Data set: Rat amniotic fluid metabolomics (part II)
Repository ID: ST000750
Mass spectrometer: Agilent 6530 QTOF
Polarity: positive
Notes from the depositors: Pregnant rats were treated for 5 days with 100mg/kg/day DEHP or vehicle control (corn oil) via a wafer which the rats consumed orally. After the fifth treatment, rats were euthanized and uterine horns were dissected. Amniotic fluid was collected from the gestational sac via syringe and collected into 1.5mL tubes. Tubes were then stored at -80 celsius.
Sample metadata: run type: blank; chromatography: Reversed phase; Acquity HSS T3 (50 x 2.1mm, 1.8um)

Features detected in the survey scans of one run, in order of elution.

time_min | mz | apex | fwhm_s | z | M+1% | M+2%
10.17 | 278.212 | 6.1e3 | 5 | 1 | 26 | -
10.18 | 486.740 | 5.0e3 | 6 | 2 | 33 | -
10.20 | 486.491 | 3.9e3 | 6 | 2 | 75 | -
10.21 | 463.728 | 1.4e4 | 9 | 2 | 51 | -
10.21 | 207.159 | 8.6e3 | 5 | 1 | 15 | -
10.21 | 291.112 | 6.8e3 | 5 | 1 | 17 | -
10.22 | 314.811 | 7.7e3 | 7 | 3 | 66 | -
10.22 | 131.106 | 4.5e3 | 5 | - | - | -
10.22 | 123.057 | 4.0e3 | 6 | - | - | -
10.23 | 485.711 | 5.2e3 | 10 | 2 | 57 | -
10.26 | 474.719 | 1.3e4 | 9 | 2 | 62 | -
10.28 | 132.102 | 5.9e3 | 5 | - | - | -
10.28 | 406.191 | 5.2e3 | 5 | 2 | 48 | -
10.29 | 482.729 | 1.8e4 | 4 | 2 | 54 | -
10.29 | 490.711 | 1.2e4 | 5 | 2 | 52 | -
10.29 | 328.144 | 7.3e3 | 6 | 1 | 18 | -
10.29 | 942.467 | 6.8e3 | 4 | 1 | 53 | 19
10.29 | 462.733 | 4.2e3 | 5 | 2 | 61 | -
10.36 | 291.112 | 5.0e3 | 5 | - | - | -
10.37 | 207.159 | 7.6e3 | 5 | - | - | -
10.37 | 123.057 | 3.9e3 | 5 | - | - | -
10.37 | 131.107 | 3.9e3 | 5 | - | - | -
10.37 | 73.065 | 3.6e3 | 5 | - | - | -
10.41 | 228.037 | 4.0e3 | 6 | - | - | -
10.41 | 172.076 | 4.3e3 | 6 | - | - | -
10.42 | 130.065 | 9.3e3 | 5 | - | - | -
10.42 | 189.079 | 4.6e3 | 6 | - | - | -
10.42 | 135.036 | 3.7e3 | 6 | - | - | -
10.47 | 606.826 | 8.7e3 | 5 | 2 | 41 | -
10.47 | 606.576 | 6.6e3 | 5 | 2 | 83 | -
10.49 | 286.203 | 3.7e3 | 6 | - | - | -
10.50 | 629.319 | 5.7e3 | 6 | 2 | 98 | -
10.50 | 503.858 | 5.3e3 | 6 | - | - | -
10.50 | 504.057 | 4.6e3 | 6 | - | - | -
10.51 | 629.570 | 7.8e3 | 6 | 1 | 11 | -
10.51 | 607.564 | 7.8e3 | 6 | 2 | 94 | -
10.51 | 486.451 | 6.9e3 | 5 | - | - | -
10.51 | 486.650 | 5.3e3 | 6 | - | - | -
10.51 | 486.252 | 4.5e3 | 5 | - | - | -
10.52 | 607.812 | 1.0e4 | 5 | - | - | -
10.52 | 237.104 | 6.2e3 | 5 | 1 | 22 | -
10.52 | 293.072 | 4.7e3 | 4 | 1 | 17 | 12
10.52 | 255.115 | 4.7e3 | 5 | 1 | 19 | -
10.53 | 362.089 | 1.6e4 | 5 | 1 | 16 | 7
10.53 | 608.312 | 3.7e3 | 6 | - | - | -
10.55 | 143.996 | 4.7e3 | 26 | - | - | -
10.61 | 583.293 | 4.2e3 | 4 | 1 | 29 | -
10.62 | 467.252 | 6.6e3 | 5 | 2 | 51 | -
10.65 | 404.557 | 4.1e3 | 6 | 3 | 65 | -
10.66 | 285.097 | 8.3e3 | 5 | 1 | 14 | -
10.67 | 211.129 | 5.4e3 | 3 | 1 | 16 | -
10.68 | 293.144 | 6.3e3 | 4 | - | - | -
10.69 | 296.153 | 1.3e4 | 4 | 2 | 31 | -
10.69 | 547.334 | 9.9e3 | 4 | 1 | 30 | 7
10.69 | 564.360 | 6.5e3 | 4 | 1 | 25 | 8
10.69 | 247.094 | 3.7e3 | 5 | - | - | -
10.71 | 184.992 | 4.8e3 | 96 | - | - | -
10.71 | 776.834 | 4.9e3 | 6 | 2 | 71 | -
10.71 | 506.506 | 4.1e3 | 5 | 2 | 83 | -
10.72 | 506.756 | 5.0e3 | 5 | - | - | -
10.76 | 211.095 | 1.4e4 | 5 | 1 | 10 | -
10.77 | 171.102 | 5.5e3 | 5 | - | - | -
10.77 | 227.061 | 3.9e3 | 5 | - | - | -
10.78 | 312.218 | 9.6e3 | 5 | 1 | 22 | -
10.78 | 134.547 | 4.3e3 | 5 | - | - | -
10.82 | 453.707 | 8.2e3 | 4 | 2 | 45 | -
10.87 | 275.081 | 3.7e3 | 5 | - | - | -
10.93 | 357.128 | 1.0e4 | 5 | 1 | 23 | 10
10.94 | 554.263 | 5.7e3 | 5 | 1 | 38 | 8
10.95 | 310.202 | 1.1e4 | 6 | 1 | 24 | -
11.01 | 325.172 | 1.1e4 | 5 | 1 | 24 | 5
11.03 | 264.679 | 6.9e3 | 5 | 2 | 35 | -
11.06 | 569.804 | 1.2e4 | 4 | 2 | 69 | -
11.06 | 601.266 | 4.7e3 | 6 | 1 | 39 | -
11.08 | 227.126 | 4.9e3 | 8 | 1 | 17 | -
11.11 | 195.101 | 4.7e3 | 6 | - | - | -
11.13 | 637.311 | 1.1e4 | 4 | 2 | 54 | -
11.13 | 637.061 | 8.2e3 | 5 | 2 | 113 | -
11.16 | 163.040 | 1.2e4 | 5 | - | - | -
11.18 | 346.124 | 4.8e3 | 6 | 1 | 27 | -
11.21 | 310.202 | 1.4e4 | 6 | 1 | 17 | 5
11.21 | 613.342 | 1.7e4 | 4 | 1 | 33 | -
11.21 | 318.166 | 1.4e4 | 4 | 2 | 30 | -
11.21 | 591.360 | 4.3e3 | 5 | 1 | 40 | 11
11.21 | 307.177 | 4.1e3 | 4 | - | - | -
11.21 | 315.156 | 4.0e3 | 4 | - | - | -
11.26 | 300.218 | 5.8e3 | 9 | - | - | -
11.33 | 229.141 | 4.8e3 | 4 | - | - | -
11.36 | 416.318 | 4.8e3 | 4 | 1 | 33 | -
11.37 | 486.140 | 4.2e3 | 5 | 1 | 30 | -
11.38 | 310.203 | 7.0e3 | 5 | 1 | 27 | -
11.38 | 127.985 | 3.6e3 | 199 | - | - | -
11.40 | 521.767 | 9.5e3 | 5 | 2 | 83 | -
11.41 | 522.018 | 1.2e4 | 5 | 2 | 33 | -
11.41 | 695.355 | 5.7e3 | 5 | 3 | 131 | -
11.45 | 143.997 | 5.2e3 | 70 | - | - | -
11.51 | 546.778 | 1.4e4 | 5 | 2 | 89 | -
11.51 | 547.028 | 1.9e4 | 5 | 1 | 6 | -
11.51 | 547.528 | 5.9e3 | 5 | - | - | -
11.52 | 728.702 | 4.3e3 | 5 | 3 | 109 | -
